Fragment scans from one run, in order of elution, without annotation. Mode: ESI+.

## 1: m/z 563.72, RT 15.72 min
139.09:40 201.12:40 318.19:45 333.71:43 455.88:41 486.25:41 495.24:39 502.15:39 561.92:40 563.72:100

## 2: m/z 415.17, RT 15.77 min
102.58:52 128.04:48 160.07:51 253.12:90 295.13:100 323.71:51 327.29:57 338.91:52 341.12:51 367.37:52

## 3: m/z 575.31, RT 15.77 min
209.16:53 308.92:52 439.06:46 469.56:48 475.23:47 481.42:48 487.58:45 519.50:56 575.32:100 575.69:46

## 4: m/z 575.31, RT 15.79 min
116.07:64 363.82:68 485.93:67 496.58:63 516.29:65 521.21:64 529.21:61 563.81:70 571.54:73 573.24:100

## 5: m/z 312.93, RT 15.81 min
111.48:34 213.13:43 261.53:36 275.90:41 276.91:91 284.46:43 294.92:100 296.91:63 299.63:41 307.89:43

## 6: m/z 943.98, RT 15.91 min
404.09:38 498.29:50 613.75:41 634.84:45 643.94:49 692.09:50 824.50:50 855.34:45 871.17:48 943.98:100

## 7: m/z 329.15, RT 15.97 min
91.83:19 136.08:100 183.90:19 193.92:19 248.08:20 277.44:27 279.91:21 283.14:27 283.83:19 323.43:22

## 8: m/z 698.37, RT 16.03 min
162.10:48 195.12:64 349.69:48 397.20:48 407.22:61 505.25:48 567.78:47 622.81:46 695.05:49 698.40:100

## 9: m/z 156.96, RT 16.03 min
98.96:35 106.96:35 115.97:100 124.97:76 133.96:36 134.48:76 142.99:66 144.48:37 147.00:47 152.96:35

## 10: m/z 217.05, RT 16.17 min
115.63:81 120.69:84 134.94:77 159.10:79 160.05:84 174.97:87 180.95:100 181.46:80 202.08:96 217.05:84

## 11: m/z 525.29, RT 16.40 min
148.07:12 169.15:13 190.43:13 194.62:13 278.16:13 443.69:14 451.44:14 522.74:14 523.02:15 525.29:100

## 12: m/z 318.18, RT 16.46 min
146.06:43 188.07:59 240.08:42 246.12:43 254.88:40 259.73:39 295.53:47 303.58:39 312.90:39 318.18:100

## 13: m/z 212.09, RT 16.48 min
124.97:46 125.47:53 125.98:41 133.98:96 134.48:50 142.98:100 143.48:39 145.02:34 172.97:50 175.95:44

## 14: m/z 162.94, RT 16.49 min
89.45:31 97.96:32 116.02:33 124.97:59 128.49:34 133.98:100 134.48:31 144.05:33 149.58:37 153.06:35

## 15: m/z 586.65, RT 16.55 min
251.16:51 417.25:54 460.60:51 481.53:52 510.96:52 511.63:100 581.03:60 584.74:53 586.66:60 586.96:92

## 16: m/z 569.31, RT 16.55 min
126.06:32 197.10:26 207.10:28 229.61:26 429.70:31 449.93:35 476.91:33 482.22:28 510.79:32 569.31:100

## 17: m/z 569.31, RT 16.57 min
116.07:18 400.21:20 469.19:20 490.53:20 493.20:18 510.24:18 539.76:19 554.51:21 561.62:21 569.32:100

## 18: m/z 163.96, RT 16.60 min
97.96:44 115.97:35 118.54:34 124.97:100 127.94:36 133.98:39 138.77:33 142.99:75 143.48:37 154.96:38

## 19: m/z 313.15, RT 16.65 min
120.08:100 225.91:41 237.54:34 243.87:36 258.89:42 271.74:33 276.90:61 283.11:37 293.49:40 313.16:41

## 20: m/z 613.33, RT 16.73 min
229.17:28 351.22:30 359.70:24 379.22:24 463.25:33 468.84:29 508.25:27 568.76:28 613.34:100 613.64:27

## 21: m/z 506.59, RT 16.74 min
153.26:34 229.12:51 237.13:38 280.10:31 387.07:34 430.23:100 430.56:43 430.90:90 441.40:33 453.79:35

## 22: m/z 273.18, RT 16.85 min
45.84:36 86.75:46 131.08:44 167.00:37 185.97:40 198.93:46 234.95:100 236.90:36 250.92:40 261.42:35

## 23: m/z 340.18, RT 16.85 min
260.91:20 273.90:20 278.90:20 299.90:20 300.56:21 306.05:21 309.89:20 310.93:20 338.12:21 340.18:100

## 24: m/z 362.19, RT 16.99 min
54.95:32 220.13:32 271.08:30 298.63:34 301.41:33 321.88:34 324.11:33 334.17:35 343.39:35 362.19:100

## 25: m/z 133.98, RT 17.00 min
82.22:55 97.96:37 106.97:36 116.93:30 124.97:100 125.47:40 133.98:41 134.00:44 134.04:9 134.23:11

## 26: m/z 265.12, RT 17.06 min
131.66:45 142.53:51 158.99:44 161.41:44 173.92:51 182.99:45 244.94:100 252.94:49 263.19:45 265.11:73

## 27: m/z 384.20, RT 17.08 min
177.11:30 199.12:33 232.07:34 269.93:38 287.14:39 294.14:31 329.58:31 330.89:31 382.65:31 384.20:100

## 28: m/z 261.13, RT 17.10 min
75.22:50 133.98:52 158.12:40 195.05:46 203.11:43 221.92:45 244.94:61 245.94:48 248.98:68 261.13:100

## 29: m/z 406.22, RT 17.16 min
285.39:52 334.80:53 364.62:55 367.88:54 382.10:54 382.54:57 402.21:54 403.71:58 406.14:55 406.22:100

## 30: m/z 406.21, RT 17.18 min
123.04:41 174.16:39 202.02:32 230.11:33 241.94:38 273.85:36 292.89:33 355.83:36 394.16:44 406.22:100

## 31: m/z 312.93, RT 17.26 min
234.40:41 242.13:40 270.91:47 270.97:40 276.92:60 294.92:100 299.90:56 308.46:38 312.93:92 313.13:40

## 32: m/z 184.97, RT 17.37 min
99.07:27 115.97:25 123.51:26 124.97:42 133.98:26 142.98:100 161.56:24 163.96:27 166.96:36 172.97:24

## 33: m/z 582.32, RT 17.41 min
98.06:64 146.03:50 174.06:49 217.07:55 340.46:54 402.23:51 456.82:54 517.78:50 580.68:51 582.32:100

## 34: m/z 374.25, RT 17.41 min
175.04:56 201.13:55 239.17:59 253.13:57 257.96:94 258.06:57 354.89:100 356.89:58 358.08:83 374.25:73

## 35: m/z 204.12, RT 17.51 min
76.75:20 106.97:18 138.96:22 150.98:18 154.53:20 158.12:100 161.05:20 184.12:18 184.97:19 204.15:21

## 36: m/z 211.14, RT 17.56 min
109.01:62 142.99:58 157.96:57 167.05:59 175.95:100 177.03:62 187.54:53 194.58:54 198.54:55 211.15:77

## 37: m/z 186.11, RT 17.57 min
100.04:31 116.97:31 129.92:38 142.99:100 143.98:34 156.07:31 157.06:30 158.51:29 160.96:31 174.98:55

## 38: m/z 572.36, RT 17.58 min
114.07:34 225.12:36 227.18:38 263.12:36 295.24:34 297.20:40 323.23:37 329.98:36 488.33:34 572.37:100

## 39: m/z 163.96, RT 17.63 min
86.00:43 90.85:48 92.03:49 119.04:47 130.55:46 131.01:47 139.56:100 143.40:51 148.56:44 151.51:47

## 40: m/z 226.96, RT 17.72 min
49.43:55 109.10:46 138.96:49 155.92:62 156.98:50 166.97:46 184.97:70 192.45:60 207.99:100 210.42:47

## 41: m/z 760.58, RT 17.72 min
76.21:36 184.07:100 214.15:50 285.12:35 313.13:34 394.73:38 441.23:41 566.06:35 611.36:38 611.75:46

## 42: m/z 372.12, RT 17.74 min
195.11:44 249.59:41 307.61:44 313.38:41 328.13:42 330.00:48 338.88:54 354.89:100 356.89:56 372.13:63

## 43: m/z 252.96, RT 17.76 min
104.96:24 192.96:26 194.90:24 198.93:57 210.44:24 216.94:48 218.95:24 234.95:100 251.13:24 252.96:55

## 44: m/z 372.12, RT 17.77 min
300.91:55 306.61:100 310.92:57 329.87:55 332.40:55 336.44:57 346.89:58 354.88:76 356.88:65 359.87:60

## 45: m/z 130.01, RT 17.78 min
55.43:58 62.13:89 70.07:47 78.95:66 98.99:80 113.96:50 116.94:100 117.93:86 118.01:95 130.07:89

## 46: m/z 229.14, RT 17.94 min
100.95:41 123.37:45 145.93:36 156.03:41 168.17:50 178.95:41 191.94:52 194.45:45 201.94:38 229.14:100

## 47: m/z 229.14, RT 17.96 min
146.92:37 158.93:35 163.94:39 177.56:36 182.93:40 191.93:41 192.96:38 200.10:41 212.92:37 229.14:100

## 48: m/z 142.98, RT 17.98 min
74.48:31 97.96:35 103.95:100 104.01:39 121.97:42 125.99:39 128.05:47 128.97:31 131.96:41 133.98:33

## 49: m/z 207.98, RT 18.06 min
148.94:43 157.94:38 158.06:36 161.96:41 162.01:37 166.07:36 184.97:100 186.94:41 187.54:37 204.47:37

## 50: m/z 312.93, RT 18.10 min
64.07:31 171.37:34 252.41:36 253.42:36 258.89:42 276.91:39 281.44:37 294.91:100 296.92:49 312.93:98

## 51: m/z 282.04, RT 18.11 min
168.00:73 189.94:74 194.92:82 214.92:70 222.94:70 231.04:86 239.92:75 258.91:75 269.92:100 282.04:86

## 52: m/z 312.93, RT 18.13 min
214.87:38 258.90:51 261.14:36 261.95:56 268.11:46 276.91:100 294.92:84 295.91:56 300.52:49 313.18:44

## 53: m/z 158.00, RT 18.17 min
98.46:35 115.97:49 116.97:86 122.03:37 125.48:35 128.05:35 133.98:100 134.00:39 134.98:50 142.98:67

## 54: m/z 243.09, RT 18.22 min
167.04:32 172.08:32 191.63:33 197.52:38 198.07:35 202.47:33 203.91:51 213.94:34 221.93:33 243.09:100

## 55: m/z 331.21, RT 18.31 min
254.36:50 254.92:46 255.11:65 263.07:51 269.93:50 273.87:47 279.91:51 305.88:47 312.57:45 331.21:100

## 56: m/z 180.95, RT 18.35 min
104.98:44 116.00:40 124.97:35 134.94:37 138.96:48 140.95:51 141.96:100 154.27:36 157.98:41 164.97:45

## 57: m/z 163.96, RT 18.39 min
103.03:48 115.97:47 118.47:47 133.98:100 137.06:74 137.55:46 139.56:49 143.61:48 154.50:47 154.96:51

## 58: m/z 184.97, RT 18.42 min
88.95:45 97.95:54 133.98:75 134.98:70 142.96:63 142.99:96 143.98:54 151.99:46 172.97:100 184.97:87

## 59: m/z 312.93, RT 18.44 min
230.93:32 234.08:34 258.89:41 276.91:66 277.92:37 280.87:29 291.23:33 291.40:31 294.92:100 299.90:30

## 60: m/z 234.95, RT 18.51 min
191.94:34 191.96:31 198.93:100 200.95:39 202.46:31 204.04:32 206.94:33 209.96:31 216.94:76 234.95:83

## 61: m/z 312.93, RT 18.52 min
139.28:38 276.91:43 281.10:37 283.91:39 290.08:34 291.64:35 292.89:44 294.92:100 296.93:35 301.41:36

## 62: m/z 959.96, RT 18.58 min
287.14:27 646.86:26 708.36:26 746.39:36 752.01:32 825.98:30 869.98:26 888.64:25 959.97:100 960.06:26

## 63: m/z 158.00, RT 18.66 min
53.23:34 115.97:30 124.07:33 124.26:36 124.97:91 133.98:100 134.98:34 137.05:32 142.98:51 143.48:33

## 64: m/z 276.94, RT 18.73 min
198.93:55 198.96:39 199.98:22 205.60:25 233.99:22 234.95:100 236.94:29 248.94:34 252.96:68 260.92:22

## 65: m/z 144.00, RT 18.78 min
69.23:39 89.09:40 97.96:43 103.95:43 115.98:46 121.97:100 125.47:40 132.54:43 133.98:40 133.99:39

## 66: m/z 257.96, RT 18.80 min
128.99:39 151.92:39 196.92:44 207.93:40 211.00:40 217.45:43 219.95:50 234.95:100 235.95:54 252.96:46

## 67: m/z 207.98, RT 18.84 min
122.97:51 133.98:41 134.94:44 149.43:45 158.04:42 166.96:42 172.97:41 175.95:45 184.97:100 195.96:45

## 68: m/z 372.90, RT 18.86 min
275.04:34 285.66:50 317.75:41 327.23:32 330.37:35 337.90:42 353.87:41 354.89:100 355.90:34 372.90:72

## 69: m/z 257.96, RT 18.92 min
198.92:79 200.94:40 216.94:39 217.93:52 223.53:53 232.93:43 233.45:43 234.95:100 238.92:43 254.95:55

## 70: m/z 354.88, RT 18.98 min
136.06:100 212.91:35 212.93:34 248.95:38 250.10:34 290.90:53 299.03:38 309.91:33 332.89:37 352.94:37

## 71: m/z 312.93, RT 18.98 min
196.89:44 232.95:44 233.41:34 261.91:42 276.91:45 277.45:33 277.91:37 294.92:84 296.91:100 302.97:34

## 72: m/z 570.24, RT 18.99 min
167.64:39 263.13:40 310.92:50 367.81:47 421.33:41 425.42:48 498.76:47 502.50:46 509.77:40 570.24:100

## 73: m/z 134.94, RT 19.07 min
69.67:47 97.96:60 106.96:100 115.97:47 116.47:48 120.93:36 124.98:44 125.99:63 134.95:43 135.09:57

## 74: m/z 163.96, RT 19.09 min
85.52:50 90.45:44 97.01:44 106.96:75 121.54:44 127.94:54 131.93:45 133.98:100 141.52:51 142.98:53

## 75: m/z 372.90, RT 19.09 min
182.59:32 264.00:38 296.94:32 320.94:32 330.89:32 336.57:32 336.87:32 341.35:35 354.89:100 372.89:42

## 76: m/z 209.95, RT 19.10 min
68.62:25 115.97:35 124.97:100 133.94:31 133.98:29 142.98:27 184.49:26 185.97:32 188.04:29 194.91:28

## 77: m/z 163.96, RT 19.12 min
88.95:39 97.96:39 114.00:40 119.04:40 124.97:53 133.98:57 139.56:57 142.99:100 148.01:54 148.56:75

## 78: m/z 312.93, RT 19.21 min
238.06:54 238.40:56 258.90:69 260.91:52 273.91:55 276.90:78 278.91:76 294.92:100 312.92:84 312.96:50

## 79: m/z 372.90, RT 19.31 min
227.95:37 253.58:39 299.89:43 309.93:39 320.87:36 330.13:43 347.07:36 354.88:100 355.88:41 364.37:37

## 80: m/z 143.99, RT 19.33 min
50.49:52 97.97:91 103.95:75 106.97:52 115.96:58 124.98:94 126.00:53 132.98:47 133.98:100 134.49:61

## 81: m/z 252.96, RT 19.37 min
134.94:12 198.93:43 199.93:16 214.92:11 216.94:41 231.44:11 234.95:100 235.96:12 236.94:13 239.93:11

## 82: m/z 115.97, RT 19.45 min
50.04:100 59.76:69 110.97:52

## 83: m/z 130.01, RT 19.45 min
99.03:43 100.99:50 113.97:42 116.93:100 120.93:28 127.01:46 129.63:21 130.01:62

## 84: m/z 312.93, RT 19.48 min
137.52:46 143.09:39 233.44:44 234.41:47 276.91:40 288.92:43 291.39:43 293.92:42 294.92:100 300.89:41

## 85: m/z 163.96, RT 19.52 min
106.97:53 116.54:57 121.55:53 126.00:56 128.99:54 133.98:100 134.48:53 142.98:83 143.98:53 162.11:55

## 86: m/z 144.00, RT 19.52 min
96.51:78 97.95:60 103.96:72 106.96:100 113.37:65 121.97:63 124.97:72 129.52:73 133.97:63 143.99:60

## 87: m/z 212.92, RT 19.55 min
97.96:40 124.97:34 133.98:100 134.48:52 142.98:93 166.95:39 191.95:35 192.45:37 194.47:38 200.94:75

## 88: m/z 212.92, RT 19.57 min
124.98:30 125.98:18 133.98:100 142.98:28 149.07:18 154.52:18 163.96:25 167.95:18 172.97:37 186.95:36

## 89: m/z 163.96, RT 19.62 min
106.96:60 116.55:50 116.97:39 124.98:100 133.98:94 135.47:41 139.56:43 143.98:38 145.48:43 154.96:40

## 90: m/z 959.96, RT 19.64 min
331.13:31 476.72:29 648.32:29 650.44:30 823.59:34 825.14:33 876.81:38 910.62:34 940.12:30 959.95:100

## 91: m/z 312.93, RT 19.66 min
170.69:43 258.89:59 259.90:47 269.91:86 276.91:74 281.89:44 290.89:43 294.92:100 300.89:47 312.93:81

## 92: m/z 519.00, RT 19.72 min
91.65:34 397.83:51 434.78:45 445.29:53 457.52:40 472.79:32 498.49:100 498.97:34 507.50:47 509.78:33

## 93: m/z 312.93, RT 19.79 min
167.45:35 229.60:41 230.98:31 242.01:33 263.89:32 294.92:100 295.91:44 299.89:37 300.91:37 312.93:88

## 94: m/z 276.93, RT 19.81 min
180.92:20 180.94:32 214.92:20 216.95:33 227.15:20 231.43:27 233.92:22 234.95:100 237.96:26 257.97:24

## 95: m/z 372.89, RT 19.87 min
215.90:44 266.36:44 273.91:53 286.88:44 297.89:46 318.87:46 336.83:55 336.89:100 354.88:68 355.88:49

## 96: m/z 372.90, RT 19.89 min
289.92:65 296.89:53 300.90:46 315.92:51 330.91:54 352.01:48 354.88:100 355.89:49 362.40:47 372.89:51

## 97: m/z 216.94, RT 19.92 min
97.98:84 152.95:79 175.06:86 175.08:96 191.48:75 191.94:89 196.45:81 197.17:77 209.92:75 210.46:100

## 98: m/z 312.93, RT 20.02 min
228.05:29 252.90:28 260.92:27 270.92:29 276.91:100 277.91:28 294.92:96 295.92:34 299.90:27 312.93:38

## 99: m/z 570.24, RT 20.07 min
163.97:29 181.99:33 316.23:27 379.83:34 431.49:33 478.00:40 504.29:34 507.50:31 518.31:31 570.25:100

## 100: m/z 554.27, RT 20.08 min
312.23:43 341.39:49 402.09:43 418.84:44 442.84:45 473.83:46 486.86:41 498.22:53 505.78:49 554.28:100

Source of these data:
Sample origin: Mus musculus
MS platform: maXis
Material: intestine
Title: Autism MIA mouse model 20140808
Tags: proteomics
